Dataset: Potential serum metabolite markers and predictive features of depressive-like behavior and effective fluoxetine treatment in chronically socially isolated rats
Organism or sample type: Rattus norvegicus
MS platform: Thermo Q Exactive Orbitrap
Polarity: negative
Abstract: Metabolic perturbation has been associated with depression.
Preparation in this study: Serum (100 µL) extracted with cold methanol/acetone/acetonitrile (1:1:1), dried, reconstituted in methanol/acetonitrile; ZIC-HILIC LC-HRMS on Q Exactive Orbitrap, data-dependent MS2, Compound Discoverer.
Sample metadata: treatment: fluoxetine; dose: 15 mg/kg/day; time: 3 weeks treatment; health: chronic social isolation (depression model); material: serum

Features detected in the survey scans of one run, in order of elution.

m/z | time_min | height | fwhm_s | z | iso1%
229.9374 | 10.48 | 5.3e4 | 23 | - | -
84.9518 | 10.48 | 4.5e4 | 20 | - | -
146.9842 | 10.48 | 3.1e4 | 23 | - | -
210.9322 | 10.48 | 3.0e4 | 20 | - | -
98.0257 | 10.48 | 2.7e4 | 69 | - | -
286.9121 | 10.48 | 2.5e4 | 13 | - | -
142.9453 | 10.48 | 2.2e4 | 20 | - | -
232.9251 | 10.48 | 2.2e4 | 16 | - | -
189.9323 | 10.48 | 2.1e4 | 23 | - | -
175.9427 | 10.48 | 1.4e4 | 13 | - | -
289.9735 | 10.54 | 4.1e5 | 13 | 1 | 12
171.9479 | 10.54 | 2.9e5 | 17 | - | -
188.9504 | 10.54 | 2.8e5 | 13 | - | -
101.9348 | 10.54 | 2.6e5 | 13 | - | -
173.9634 | 10.54 | 2.0e5 | 13 | - | -
194.9065 | 10.54 | 1.8e5 | 13 | - | -
220.0080 | 10.54 | 1.5e5 | 13 | - | -
117.9301 | 10.54 | 1.4e5 | 17 | - | -
145.9248 | 10.54 | 1.4e5 | 13 | - | -
155.9531 | 10.54 | 1.3e5 | 13 | - | -
278.1244 | 10.54 | 1.3e5 | 23 | 1 | 12
244.9682 | 10.54 | 1.2e5 | 13 | 1 | 25
201.9583 | 10.54 | 1.0e5 | 13 | - | -
72.9932 | 10.54 | 9.4e4 | 62 | - | -
73.9707 | 10.54 | 9.0e4 | 101 | - | -
128.9301 | 10.54 | 8.5e4 | 13 | - | -
142.9301 | 10.54 | 7.4e4 | 13 | - | -
241.9740 | 10.54 | 7.3e4 | 13 | - | -
246.9782 | 10.54 | 7.2e4 | 13 | - | -
113.9276 | 10.54 | 7.0e4 | 13 | - | -
254.0344 | 10.54 | 6.8e4 | 13 | - | -
221.0127 | 10.54 | 6.6e4 | 23 | - | -
259.9629 | 10.54 | 6.4e4 | 13 | - | -
333.9998 | 10.54 | 6.3e4 | 17 | - | -
98.9401 | 10.54 | 6.2e4 | 13 | - | -
172.9586 | 10.54 | 6.1e4 | 42 | - | -
113.9902 | 10.54 | 5.8e4 | 33 | - | -
114.9354 | 10.54 | 5.8e4 | 23 | - | -
102.9331 | 10.54 | 5.5e4 | 13 | - | -
118.9255 | 10.54 | 5.3e4 | 13 | - | -
229.9527 | 10.54 | 5.3e4 | 20 | - | -
93.0100 | 10.54 | 4.2e4 | 46 | - | -
96.9611 | 10.54 | 4.1e4 | 30 | - | -
186.9347 | 10.54 | 3.9e4 | 23 | - | -
132.9247 | 10.54 | 3.7e4 | 13 | - | -
303.9893 | 10.54 | 3.6e4 | 13 | - | -
117.9205 | 10.54 | 3.6e4 | 13 | - | -
245.9473 | 10.54 | 3.2e4 | 13 | - | -
192.9891 | 10.54 | 2.6e4 | 16 | - | -
127.9584 | 10.54 | 2.6e4 | 13 | - | -
346.1118 | 10.54 | 1.8e4 | 13 | - | -
148.9923 | 10.54 | 1.7e4 | 23 | - | -
174.9634 | 10.54 | 1.7e4 | 13 | - | -
271.0670 | 10.54 | 1.5e4 | 16 | - | -
267.0177 | 10.54 | 1.4e4 | 20 | - | -
128.0462 | 10.54 | 1.3e4 | 26 | - | -
303.0834 | 10.59 | 9.6e4 | 13 | - | -
111.0214 | 10.59 | 9.2e4 | 13 | - | -
203.0180 | 10.59 | 5.2e4 | 13 | - | -
135.0266 | 10.59 | 4.5e4 | 23 | - | -
245.9664 | 10.59 | 4.1e4 | 13 | - | -
192.9294 | 10.59 | 3.7e4 | 26 | - | -
129.9770 | 10.59 | 3.1e4 | 23 | - | -
146.9236 | 10.59 | 2.7e4 | 20 | - | -
224.0782 | 10.59 | 2.2e4 | 13 | - | -
287.9791 | 10.59 | 2.0e4 | 13 | - | -
194.9247 | 10.59 | 1.6e4 | 23 | - | -
149.0254 | 10.59 | 1.2e4 | 23 | - | -
191.9947 | 10.59 | 1.1e4 | 17 | - | -
95.9769 | 10.65 | 1.9e5 | 17 | - | -
245.1144 | 10.65 | 1.6e5 | 10 | - | -
89.0350 | 10.65 | 3.4e4 | 30 | - | -
118.0061 | 10.65 | 1.2e4 | 26 | - | -
217.1197 | 10.70 | 6.2e4 | 17 | - | -
309.0229 | 10.70 | 2.2e4 | 33 | - | -
374.0260 | 10.76 | 4.8e5 | 10 | - | -
625.9106 | 10.76 | 4.3e5 | 10 | - | -
709.8723 | 10.76 | 2.6e5 | 10 | - | -
543.9467 | 10.76 | 1.8e5 | 10 | - | -
128.9229 | 10.76 | 9.5e4 | 13 | - | -
370.8147 | 10.76 | 5.9e4 | 17 | - | -
540.7350 | 10.76 | 3.3e4 | 13 | - | -
618.7528 | 10.76 | 2.8e4 | 17 | - | -
442.8122 | 10.76 | 2.3e4 | 17 | - | -
552.7625 | 10.81 | 4.1e5 | 13 | - | -
468.8011 | 10.81 | 3.9e5 | 13 | - | -
636.7250 | 10.81 | 3.7e5 | 13 | - | -
759.6695 | 10.81 | 3.5e5 | 10 | - | -
384.8393 | 10.81 | 3.4e5 | 13 | - | -
720.6869 | 10.81 | 3.1e5 | 13 | - | -
804.6484 | 10.81 | 2.5e5 | 13 | - | -
884.6121 | 10.81 | 2.3e5 | 13 | - | -
758.6705 | 10.81 | 2.2e5 | 10 | - | -
118.9320 | 10.81 | 2.1e5 | 20 | - | -
886.6112 | 10.81 | 2.0e5 | 13 | - | -
300.8780 | 10.81 | 1.9e5 | 13 | - | -
793.8336 | 10.81 | 1.8e5 | 13 | - | -
627.9088 | 10.81 | 1.7e5 | 13 | - | -
424.8697 | 10.81 | 1.2e5 | 17 | - | -
340.9085 | 10.81 | 1.1e5 | 17 | - | -
256.9473 | 10.81 | 9.8e4 | 13 | - | -
277.0865 | 10.81 | 9.7e4 | 10 | - | -
674.7101 | 10.81 | 8.9e4 | 13 | - | -
120.9291 | 10.81 | 8.5e4 | 20 | - | -
508.8312 | 10.81 | 8.4e4 | 17 | - | -
142.9764 | 10.81 | 7.4e4 | 13 | - | -
616.7546 | 10.81 | 7.0e4 | 17 | - | -
286.8533 | 10.81 | 6.3e4 | 17 | - | -
454.7760 | 10.81 | 5.5e4 | 13 | - | -
84.9697 | 10.81 | 4.7e4 | 13 | - | -
700.7162 | 10.81 | 4.1e4 | 17 | - | -
132.9631 | 10.81 | 4.0e4 | 17 | - | -
784.6781 | 10.81 | 3.9e4 | 17 | - | -
170.9712 | 10.81 | 3.6e4 | 20 | - | -
534.7912 | 10.81 | 3.1e4 | 17 | - | -
216.9176 | 10.81 | 2.4e4 | 13 | - | -
364.8697 | 10.87 | 1.6e5 | 17 | - | -
532.7925 | 10.87 | 1.2e5 | 17 | - | -
448.8310 | 10.87 | 1.1e5 | 17 | - | -
128.9207 | 10.87 | 9.8e4 | 13 | - | -
128.9522 | 10.87 | 8.5e4 | 17 | - | -
218.9916 | 10.87 | 7.3e4 | 23 | - | -
128.9768 | 10.87 | 7.0e4 | 17 | - | -
538.7374 | 10.87 | 5.7e4 | 20 | - | -
510.8298 | 10.87 | 4.6e4 | 13 | - | -
366.8676 | 10.87 | 3.9e4 | 20 | - | -
145.9508 | 10.87 | 3.6e4 | 23 | - | -
372.8118 | 10.87 | 3.2e4 | 17 | - | -
450.8296 | 10.87 | 3.0e4 | 17 | - | -
702.7145 | 10.87 | 2.1e4 | 17 | - | -
280.9083 | 10.92 | 1.3e5 | 23 | - | -
196.9476 | 10.92 | 8.7e4 | 23 | - | -
122.0009 | 10.92 | 2.2e4 | 69 | - | -
697.3114 | 10.98 | 4.5e5 | 10 | 2 | 78
263.0972 | 10.98 | 2.5e5 | 10 | - | -
132.0678 | 10.98 | 1.4e5 | 13 | - | -
235.9264 | 10.98 | 6.1e4 | 13 | - | -
269.0877 | 11.04 | 2.1e5 | 10 | - | -
157.0128 | 11.04 | 1.4e5 | 10 | - | -
181.0727 | 11.04 | 2.0e4 | 23 | - | -
243.9681 | 11.09 | 2.7e5 | 17 | - | -
186.0891 | 11.09 | 1.6e5 | 10 | - | -
132.8691 | 11.09 | 7.1e4 | 23 | - | -
134.8662 | 11.09 | 6.4e4 | 23 | - | -
89.0298 | 11.09 | 6.2e4 | 26 | - | -
145.0629 | 11.09 | 4.9e4 | 13 | - | -
155.8752 | 11.09 | 4.6e4 | 26 | - | -
174.9570 | 11.09 | 3.1e4 | 59 | - | -
286.9778 | 11.14 | 4.5e5 | 16 | - | -
207.9692 | 11.14 | 3.1e5 | 13 | - | -
86.0002 | 11.14 | 2.2e5 | 26 | - | -
127.0074 | 11.14 | 1.2e5 | 13 | - | -
221.0126 | 11.14 | 1.1e5 | 10 | - | -
99.9267 | 11.14 | 9.1e4 | 23 | - | -
145.0086 | 11.14 | 8.5e4 | 13 | - | -
66.0097 | 11.14 | 7.6e4 | 29 | - | -
150.9989 | 11.14 | 3.7e4 | 72 | - | -
155.9531 | 11.14 | 3.6e4 | 13 | - | -
93.0102 | 11.14 | 3.5e4 | 29 | - | -
151.0411 | 11.14 | 3.0e4 | 23 | - | -
94.0055 | 11.14 | 1.5e4 | 29 | - | -
125.0056 | 11.20 | 4.3e5 | 13 | - | -
124.0457 | 11.20 | 1.8e5 | 13 | - | -
124.0158 | 11.20 | 1.6e5 | 13 | - | -
74.0243 | 11.20 | 1.2e5 | 13 | - | -
159.0785 | 11.20 | 1.0e5 | 13 | - | -
187.9426 | 11.20 | 9.5e4 | 19 | - | -
96.0100 | 11.20 | 6.7e4 | 26 | - | -
269.9375 | 11.20 | 6.0e4 | 19 | - | -
173.9633 | 11.20 | 4.3e4 | 19 | - | -
232.9318 | 11.20 | 4.0e4 | 16 | - | -
138.0208 | 11.20 | 3.8e4 | 72 | - | -
135.9720 | 11.20 | 3.5e4 | 19 | - | -
229.9373 | 11.20 | 2.7e4 | 16 | - | -
231.0989 | 11.20 | 2.4e4 | 13 | - | -
143.0724 | 11.20 | 1.4e4 | 20 | - | -
147.0310 | 11.25 | 5.1e5 | 16 | - | -
231.9319 | 11.25 | 4.6e5 | 19 | - | -
117.0207 | 11.25 | 2.7e5 | 16 | - | -
100.9346 | 11.25 | 1.8e5 | 58 | - | -
274.9739 | 11.25 | 1.2e5 | 10 | - | -
171.9479 | 11.25 | 1.2e5 | 19 | - | -
250.0389 | 11.25 | 1.1e5 | 13 | - | -
242.9840 | 11.25 | 9.6e4 | 16 | - | -
83.0255 | 11.25 | 8.9e4 | 23 | - | -
175.0256 | 11.25 | 7.6e4 | 16 | - | -
115.0049 | 11.25 | 7.5e4 | 19 | - | -
148.9921 | 11.25 | 6.4e4 | 23 | - | -
230.9972 | 11.25 | 3.6e4 | 23 | - | -
112.0417 | 11.25 | 3.3e4 | 23 | - | -
172.9587 | 11.25 | 3.3e4 | 19 | - | -
125.0257 | 11.25 | 3.0e4 | 26 | - | -
110.0261 | 11.25 | 2.9e4 | 23 | - | -
203.9373 | 11.25 | 2.4e4 | 26 | - | -
89.0077 | 11.25 | 2.0e4 | 23 | - | -
94.9815 | 11.25 | 1.9e4 | 19 | - | -
115.0163 | 11.25 | 1.8e4 | 26 | - | -
265.0475 | 11.31 | 4.7e5 | 10 | - | -
202.0130 | 11.31 | 3.5e5 | 13 | - | -
129.0570 | 11.31 | 3.3e5 | 85 | - | -
105.0205 | 11.31 | 3.3e5 | 13 | - | -
128.9342 | 11.31 | 3.0e5 | 26 | 1 | 6
215.0334 | 11.31 | 1.9e5 | 13 | - | -
293.1757 | 11.31 | 9.5e4 | 13 | - | -
217.9764 | 11.31 | 8.8e4 | 13 | - | -
195.0516 | 11.31 | 8.7e4 | 13 | - | -
191.0497 | 11.31 | 7.6e4 | 13 | - | -
163.0623 | 11.31 | 6.8e4 | 16 | - | -
144.0312 | 11.31 | 6.3e4 | 16 | - | -
191.0570 | 11.31 | 5.1e4 | 16 | - | -
159.0672 | 11.31 | 4.8e4 | 16 | - | -
126.0209 | 11.31 | 4.5e4 | 19 | - | -
120.9024 | 11.31 | 4.1e4 | 23 | - | -
162.9834 | 11.31 | 3.1e4 | 19 | - | -
133.0518 | 11.31 | 2.9e4 | 23 | - | -
101.9348 | 11.31 | 2.9e4 | 16 | - | -
157.0516 | 11.31 | 2.2e4 | 19 | - | -
378.2413 | 11.31 | 2.2e4 | 29 | - | -
245.0529 | 11.31 | 2.0e4 | 23 | - | -
99.0461 | 11.31 | 1.9e4 | 23 | - | -
259.9796 | 11.31 | 1.7e4 | 16 | - | -
89.0227 | 11.36 | 3.1e5 | 62 | - | -
131.0474 | 11.36 | 5.3e4 | 16 | - | -
140.0366 | 11.36 | 2.6e4 | 26 | - | -
190.9293 | 11.41 | 3.3e5 | 19 | - | -
254.0261 | 11.41 | 1.5e5 | 10 | - | -
112.9807 | 11.47 | 4.5e5 | 16 | - | -
112.9797 | 11.47 | 3.6e5 | 16 | - | -
84.9912 | 11.52 | 3.5e5 | 29 | - | -
113.0188 | 11.52 | 3.2e5 | 13 | - | -
102.9580 | 11.52 | 3.2e5 | 36 | - | -
224.9998 | 11.52 | 3.1e5 | 32 | - | -
262.9760 | 11.52 | 3.1e5 | 26 | - | -
833.8616 | 11.52 | 2.9e5 | 23 | - | -
91.9744 | 11.52 | 2.8e5 | 10 | - | -
384.9558 | 11.52 | 2.6e5 | 20 | - | -
127.0025 | 11.52 | 2.5e5 | 29 | - | -
316.9631 | 11.52 | 2.4e5 | 23 | - | -
248.9471 | 11.52 | 1.9e5 | 26 | - | -
68.9954 | 11.52 | 1.4e5 | 36 | - | -
144.9246 | 11.52 | 1.3e5 | 65 | - | -
180.9625 | 11.52 | 1.2e5 | 13 | - | -
115.9220 | 11.52 | 1.1e5 | 23 | - | -
104.9550 | 11.52 | 1.1e5 | 39 | - | -
112.9766 | 11.52 | 1.0e5 | 19 | - | -
112.9983 | 11.52 | 1.0e5 | 32 | - | -
249.0657 | 11.52 | 5.3e4 | 26 | - | -
663.8932 | 11.57 | 5.0e5 | 20 | - | -
799.8682 | 11.57 | 4.4e5 | 20 | - | -
861.3501 | 11.57 | 4.3e5 | 16 | 2 | 155
629.9001 | 11.57 | 3.4e5 | 23 | - | -
894.8410 | 11.57 | 2.7e5 | 16 | - | -
806.8763 | 11.57 | 2.7e5 | 23 | - | -
632.9241 | 11.57 | 2.2e5 | 26 | - | -
644.9056 | 11.57 | 2.1e5 | 20 | - | -
712.8930 | 11.57 | 2.0e5 | 23 | - | -
678.8994 | 11.57 | 1.9e5 | 16 | - | -
867.8558 | 11.57 | 1.8e5 | 13 | - | -
84.3216 | 11.57 | 1.7e5 | 16 | - | -
79.2387 | 11.57 | 1.7e5 | 23 | - | -
62.2412 | 11.57 | 1.4e5 | 26 | - | -
96.2363 | 11.57 | 1.4e5 | 23 | - | -
698.3890 | 11.57 | 1.3e5 | 23 | - | -
95.6534 | 11.57 | 1.1e5 | 20 | - | -
374.9066 | 11.57 | 1.1e5 | 26 | - | -
113.2338 | 11.57 | 1.1e5 | 23 | - | -
874.8642 | 11.57 | 1.1e5 | 20 | - | -
130.2307 | 11.57 | 1.1e5 | 23 | - | -
238.9320 | 11.57 | 9.7e4 | 29 | - | -
630.4019 | 11.57 | 9.6e4 | 23 | - | -
555.4064 | 11.57 | 9.5e4 | 23 | - | -
164.2244 | 11.57 | 7.2e4 | 20 | - | -
73.1011 | 11.57 | 6.9e4 | 16 | - | -
65.5467 | 11.57 | 6.5e4 | 20 | - | -
80.6557 | 11.57 | 5.4e4 | 20 | - | -
308.9162 | 11.57 | 4.2e4 | 26 | - | -
360.9742 | 11.63 | 3.7e5 | 32 | - | -
88.0989 | 11.63 | 3.6e5 | 16 | - | -
292.9867 | 11.63 | 3.5e5 | 32 | - | -
428.9615 | 11.63 | 3.2e5 | 29 | - | -
113.0194 | 11.63 | 2.9e5 | 13 | - | -
595.9063 | 11.63 | 2.3e5 | 16 | - | -
112.9561 | 11.63 | 2.3e5 | 13 | - | -
452.9485 | 11.63 | 2.0e5 | 23 | - | -
180.9662 | 11.63 | 2.0e5 | 26 | - | -
76.7670 | 11.63 | 1.9e5 | 16 | - | -
69.2125 | 11.63 | 1.7e5 | 16 | - | -
800.3699 | 11.63 | 1.6e5 | 23 | - | -
664.3956 | 11.63 | 1.3e5 | 23 | - | -
316.9726 | 11.63 | 1.3e5 | 20 | - | -
72.9885 | 11.63 | 1.3e5 | 20 | - | -
768.8997 | 11.63 | 1.3e5 | 26 | - | -
746.8861 | 11.63 | 1.2e5 | 23 | - | -
306.9191 | 11.63 | 1.1e5 | 29 | - | -
610.9117 | 11.63 | 1.1e5 | 23 | - | -
147.2276 | 11.63 | 9.6e4 | 23 | - | -
780.8801 | 11.63 | 9.4e4 | 26 | - | -
510.8807 | 11.63 | 8.4e4 | 26 | - | -
650.4132 | 11.68 | 5.0e5 | 13 | - | -
74.0248 | 11.68 | 2.9e5 | 13 | - | -
496.9492 | 11.68 | 2.3e5 | 29 | - | -
112.9751 | 11.68 | 1.3e5 | 23 | - | -
130.0885 | 11.68 | 1.1e5 | 101 | - | -
646.8568 | 11.68 | 5.9e4 | 16 | - | -
112.9677 | 11.68 | 5.6e4 | 23 | - | -
616.4188 | 11.74 | 3.6e5 | 13 | - | -
112.9949 | 11.74 | 1.3e5 | 26 | - | -
89.0146 | 11.74 | 3.7e4 | 55 | - | -
112.9544 | 11.79 | 2.1e5 | 19 | - | -
239.0653 | 11.79 | 1.4e5 | 13 | - | -
700.9120 | 11.79 | 1.2e5 | 26 | - | -
536.8840 | 11.85 | 5.8e4 | 26 | - | -
293.0489 | 11.90 | 8.6e4 | 16 | - | -
325.0627 | 11.95 | 1.4e5 | 16 | - | -
393.0497 | 11.95 | 9.5e4 | 10 | - | -
261.0227 | 11.95 | 4.3e4 | 23 | - | -
101.0730 | 12.01 | 3.4e5 | 10 | - | -
325.1252 | 12.01 | 2.4e5 | 10 | - | -
109.0420 | 12.01 | 1.9e5 | 10 | - | -
235.0315 | 12.01 | 1.4e5 | 13 | - | -
72.9932 | 12.01 | 9.2e4 | 55 | - | -
176.0571 | 12.01 | 5.9e4 | 10 | - | -
163.0260 | 12.01 | 5.9e4 | 26 | - | -
138.0208 | 12.01 | 5.0e4 | 16 | - | -
158.0833 | 12.01 | 4.8e4 | 36 | - | -
82.0303 | 12.01 | 3.5e4 | 13 | - | -
110.0261 | 12.01 | 3.3e4 | 113 | - | -
88.0046 | 12.01 | 2.8e4 | 179 | - | -
230.0395 | 12.06 | 2.6e5 | 10 | - | -
387.1144 | 12.06 | 1.7e5 | 13 | - | -
129.9769 | 12.06 | 9.6e4 | 49 | - | -
303.0808 | 12.06 | 8.3e4 | 13 | - | -
221.0126 | 12.06 | 5.6e4 | 23 | - | -
280.1038 | 12.06 | 4.5e4 | 16 | - | -
93.0101 | 12.06 | 3.5e4 | 284 | - | -
89.0156 | 12.12 | 4.3e4 | 23 | - | -
193.0359 | 12.17 | 3.6e5 | 23 | - | -
272.0864 | 12.17 | 2.7e5 | 13 | - | -
267.0211 | 12.17 | 1.4e5 | 10 | - | -
299.0971 | 12.17 | 1.2e5 | 13 | - | -
209.0672 | 12.17 | 1.1e5 | 111 | - | -
307.9977 | 12.17 | 8.9e4 | 16 | - | -
96.0100 | 12.17 | 7.5e4 | 129 | - | -
111.0214 | 12.17 | 4.6e4 | 23 | - | -
89.0161 | 12.17 | 4.5e4 | 26 | - | -
201.0887 | 12.17 | 3.5e4 | 16 | - | -
135.9722 | 12.17 | 3.3e4 | 110 | - | -
189.0058 | 12.17 | 2.7e4 | 10 | - | -
148.0449 | 12.17 | 2.5e4 | 56 | - | -
102.0289 | 12.17 | 2.5e4 | 59 | - | -
217.0526 | 12.17 | 2.0e4 | 20 | - | -
378.2413 | 12.17 | 1.4e4 | 49 | - | -
68.0142 | 12.17 | 1.2e4 | 33 | - | -
178.0448 | 12.17 | 1.2e4 | 16 | - | -
145.0993 | 12.22 | 3.9e5 | 13 | - | -
284.0986 | 12.22 | 3.7e5 | 13 | - | -
240.0105 | 12.22 | 3.0e5 | 13 | 1 | 5
61.9883 | 12.22 | 2.9e5 | 26 | - | -
149.0465 | 12.22 | 2.8e5 | 26 | - | -
106.0408 | 12.22 | 2.6e5 | 13 | - | -
235.0673 | 12.22 | 2.4e5 | 13 | - | -
133.0155 | 12.22 | 1.9e5 | 13 | - | -
176.0306 | 12.22 | 1.7e5 | 13 | - | -
147.0310 | 12.22 | 1.4e5 | 13 | - | -
77.0288 | 12.22 | 1.1e5 | 13 | - | -
256.0916 | 12.22 | 8.3e4 | 13 | - | -
367.0345 | 12.22 | 8.1e4 | 13 | - | -
161.9950 | 12.22 | 7.5e4 | 13 | - | -
262.0542 | 12.22 | 7.1e4 | 13 | - | -
216.0241 | 12.22 | 7.0e4 | 13 | - | -
95.0259 | 12.22 | 6.7e4 | 13 | - | -
171.0785 | 12.22 | 6.0e4 | 13 | - | -
203.9605 | 12.22 | 5.7e4 | 13 | - | -
104.0435 | 12.22 | 4.0e4 | 16 | - | -
160.0626 | 12.22 | 2.4e4 | 23 | - | -
435.0220 | 12.22 | 1.8e4 | 13 | - | -
163.9921 | 12.22 | 1.7e4 | 16 | - | -
128.0730 | 12.22 | 1.7e4 | 16 | - | -
154.0144 | 12.22 | 1.2e4 | 16 | - | -
189.0137 | 12.28 | 2.9e5 | 16 | - | -
71.0140 | 12.28 | 1.7e5 | 23 | - | -
235.9264 | 12.28 | 1.3e5 | 13 | - | -
161.0579 | 12.28 | 4.8e4 | 13 | - | -
250.0935 | 12.28 | 4.2e4 | 23 | - | -
89.0343 | 12.28 | 4.0e4 | 20 | - | -
187.9427 | 12.28 | 3.0e4 | 16 | - | -
123.0214 | 12.28 | 1.1e4 | 116 | - | -
551.7625 | 12.28 | 1.0e4 | 23 | - | -
108.0139 | 12.28 | 7.6e3 | 23 | - | -
75.0090 | 12.33 | 4.3e5 | 39 | - | -
86.0002 | 12.33 | 2.1e5 | 36 | - | -
247.0937 | 12.33 | 1.3e5 | 13 | - | -
200.0184 | 12.33 | 8.1e4 | 10 | - | -
88.0411 | 12.33 | 6.5e4 | 36 | - | -
221.9999 | 12.33 | 6.1e4 | 23 | - | -
219.0990 | 12.33 | 4.0e4 | 13 | - | -
140.0365 | 12.33 | 3.8e4 | 83 | - | -
205.0287 | 12.33 | 3.8e4 | 10 | - | -
227.0105 | 12.33 | 3.7e4 | 10 | - | -
176.0209 | 12.33 | 3.6e4 | 26 | - | -
